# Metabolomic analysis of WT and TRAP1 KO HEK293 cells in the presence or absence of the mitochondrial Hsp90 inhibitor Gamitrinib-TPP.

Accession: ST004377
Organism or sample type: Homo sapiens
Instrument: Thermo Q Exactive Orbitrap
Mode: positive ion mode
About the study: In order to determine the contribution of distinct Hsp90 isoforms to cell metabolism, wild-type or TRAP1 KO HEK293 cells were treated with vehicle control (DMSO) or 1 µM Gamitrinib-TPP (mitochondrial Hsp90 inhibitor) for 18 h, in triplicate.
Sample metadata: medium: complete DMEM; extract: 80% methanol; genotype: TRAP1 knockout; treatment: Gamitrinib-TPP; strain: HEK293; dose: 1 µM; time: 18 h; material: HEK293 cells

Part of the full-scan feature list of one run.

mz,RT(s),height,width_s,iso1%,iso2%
347.959,502,2.2e4,13,-,-
521.886,502,2.1e4,18,-,-
404.913,502,1.9e4,22,-,-
184.062,502,1.6e4,42,-,-
271.973,502,1.5e4,15,-,-
186.912,502,1.4e4,20,-,-
289.917,502,1.4e4,11,-,-
238.987,502,1.3e4,21,-,-
202.943,502,1.3e4,22,-,-
247.004,503,1.3e5,15,12,14
206.027,503,1.1e5,26,12,15
225.029,503,5.8e4,25,-,-
304.008,503,3.3e4,16,-,-
266.006,503,3.2e4,17,-,-
302.974,503,2.9e4,20,-,-
407.887,503,2.6e4,20,-,-
160.133,503,2.0e4,21,-,-
205.918,503,1.9e4,13,-,-
331.981,503,1.7e4,9,-,-
253.923,503,1.7e4,13,-,-
277.922,503,1.6e4,13,-,-
344.892,503,1.5e4,18,-,-
250.892,503,1.5e4,13,-,-
250.903,503,1.3e4,13,-,-
164.967,503,1.3e4,8,-,-
329.006,505,4.6e4,15,-,-
180.978,505,3.1e4,74,-,-
165.925,505,3.0e4,20,-,-
224.979,505,2.7e4,20,-,-
286.943,505,2.6e4,20,-,-
163.933,505,1.9e4,18,-,-
190.020,505,1.8e4,18,-,-
205.944,505,1.8e4,18,-,-
296.918,505,1.5e4,18,-,-
148.993,506,1.5e5,25,-,-
232.937,506,2.5e4,18,-,-
183.975,506,1.3e4,35,-,-
224.128,507,1.1e5,16,-,-
192.944,507,6.8e4,20,-,-
237.979,507,1.7e4,77,-,-
240.109,507,1.5e4,16,-,-
203.139,507,1.4e4,13,-,-
167.922,507,1.3e4,9,-,-
247.028,510,6.1e4,10,-,-
244.053,510,5.8e4,12,-,-
208.918,510,2.4e4,20,-,-
184.003,510,1.7e4,21,-,-
323.013,510,1.7e4,7,-,-
329.031,510,1.3e4,5,-,-
188.054,511,8.5e4,31,-,-
202.043,511,4.2e4,10,-,-
320.039,511,3.9e4,13,-,-
178.024,511,2.9e4,15,-,-
301.111,511,1.9e4,5,-,-
361.119,511,1.9e4,6,-,-
282.037,511,1.8e4,7,-,-
319.054,511,1.8e4,24,-,-
278.029,511,1.6e4,8,-,-
332.005,511,1.5e4,8,-,-
377.097,511,1.5e4,7,-,-
287.020,511,1.4e4,8,-,-
187.108,512,9.8e4,14,-,-
263.085,512,7.9e4,10,-,-
279.063,512,7.7e4,12,-,-
241.103,512,6.8e4,13,-,-
262.091,512,2.9e4,8,-,-
217.118,512,2.6e4,15,-,-
187.144,512,2.3e4,148,-,-
336.120,512,2.1e4,5,-,-
315.140,512,1.6e4,9,-,-
167.055,512,1.5e4,49,-,-
121.086,512,1.3e4,22,-,-
116.065,514,1.1e5,13,-,-
245.012,514,7.0e4,8,-,-
299.095,514,4.6e4,8,-,-
242.037,514,4.6e4,14,-,-
200.027,514,4.5e4,10,-,-
257.081,514,3.9e4,15,-,-
261.069,514,2.8e4,10,-,-
314.139,514,2.8e4,8,-,-
116.055,514,2.5e4,16,-,-
353.099,514,2.2e4,8,-,-
394.180,514,1.8e4,5,-,-
318.024,514,1.8e4,9,-,-
343.969,514,1.8e4,8,-,-
133.086,514,1.7e4,26,-,-
130.061,514,1.6e4,34,-,-
153.064,514,1.6e4,95,-,-
375.081,514,1.5e4,5,-,-
233.149,514,1.4e4,19,-,-
244.079,514,1.4e4,13,-,-
122.060,514,1.3e4,64,-,-
186.087,515,4.0e4,13,-,-
274.965,515,3.7e4,22,-,-
312.122,515,3.6e4,9,-,-
297.080,515,3.2e4,13,-,-
198.087,515,3.2e4,16,-,-
306.081,515,3.0e4,14,-,-
334.105,515,2.2e4,10,-,-
105.996,515,1.5e4,56,-,-
386.159,515,1.5e4,6,-,-
258.991,516,1.8e5,22,-,-
255.065,516,1.0e5,18,-,-
219.097,516,9.9e4,15,-,-
396.036,516,4.9e4,8,-,-
277.047,516,3.9e4,23,-,-
313.074,516,3.7e4,9,-,-
332.106,516,2.5e4,15,-,-
245.149,516,1.5e4,8,-,-
129.054,516,1.5e4,34,-,-
284.099,516,1.5e4,11,-,-
156.102,517,1.6e5,16,11,-
241.079,517,1.2e5,15,-,-
159.113,517,8.6e4,15,-,-
374.054,517,3.7e4,10,-,-
422.121,517,3.7e4,11,-,-
96.081,517,3.0e4,18,-,-
263.061,517,2.5e4,10,-,-
428.125,517,2.1e4,9,-,-
426.109,517,1.9e4,13,-,-
448.104,517,1.9e4,10,-,-
252.144,517,1.7e4,12,-,-
333.040,517,1.6e4,16,-,-
373.083,517,1.6e4,8,-,-
329.119,517,1.5e4,10,-,-
122.547,517,1.4e4,17,-,-
140.071,517,1.3e4,6,-,-
311.059,519,1.7e5,16,-,-
326.102,519,7.0e4,13,32,-
239.087,519,6.7e4,18,-,-
410.015,519,6.2e4,15,-,-
139.018,519,4.7e4,119,-,-
200.049,519,4.3e4,19,-,-
382.146,519,3.5e4,13,-,-
175.119,519,3.4e4,22,-,-
420.105,519,3.0e4,13,-,-
384.161,519,3.0e4,9,-,-
214.038,519,2.7e4,19,-,-
119.093,519,2.4e4,14,-,-
442.087,519,2.1e4,6,-,-
194.048,519,1.9e4,11,-,-
182.026,519,1.6e4,128,-,-
322.055,519,1.5e4,9,-,-
334.161,519,1.5e4,5,-,-
131.090,519,1.4e4,19,-,-
139.997,519,1.2e4,11,-,-
138.053,520,1.3e5,14,-,-
289.077,520,1.2e5,10,-,-
404.140,520,9.8e4,9,-,-
231.134,520,7.6e4,11,-,-
176.008,520,5.4e4,16,-,-
404.127,520,4.9e4,10,-,-
154.026,520,4.7e4,11,-,-
201.061,520,4.7e4,14,-,-
412.102,520,3.9e4,10,-,-
348.084,520,3.8e4,11,-,-
118.093,520,3.2e4,13,-,-
426.122,520,2.9e4,13,-,-
308.109,520,2.9e4,14,-,-
110.060,520,2.8e4,226,-,-
400.139,520,2.8e4,10,-,-
492.037,520,2.7e4,13,-,-
561.040,520,2.2e4,10,-,-
108.057,520,1.4e4,14,-,-
476.063,521,1.6e5,11,20,-
440.101,521,1.4e5,11,22,12
157.097,521,1.2e5,13,-,-
324.086,521,1.2e5,13,-,-
250.051,521,1.0e5,15,-,-
192.074,521,9.1e4,13,-,-
462.083,521,8.8e4,13,16,-
327.158,521,7.0e4,13,-,-
398.123,521,6.9e4,10,-,-
190.107,521,5.9e4,26,-,-
434.084,521,5.3e4,13,-,-
373.975,521,5.2e4,19,-,-
152.071,521,4.4e4,128,-,-
406.143,521,4.2e4,13,-,-
114.094,521,3.2e4,10,-,-
319.030,521,2.9e4,13,-,-
420.122,521,2.7e4,8,-,-
643.061,521,2.6e4,8,-,-
135.101,521,2.6e4,158,-,-
778.111,521,2.3e4,9,-,-
758.115,521,2.1e4,6,-,-
495.960,521,1.8e4,23,-,-
253.116,521,1.6e4,6,-,-
261.121,521,1.6e4,9,-,-
310.107,521,1.5e4,11,-,-
84.057,521,1.4e4,10,-,-
627.087,522,1.1e5,11,28,-
549.148,522,4.1e4,9,-,-
569.131,522,3.8e4,9,-,-
585.108,522,3.5e4,10,-,-
621.069,522,3.1e4,10,-,-
448.063,522,3.0e4,13,-,-
605.090,522,2.7e4,9,-,-
571.129,522,2.6e4,10,-,-
700.172,522,2.6e4,8,-,-
338.014,522,2.5e4,9,-,-
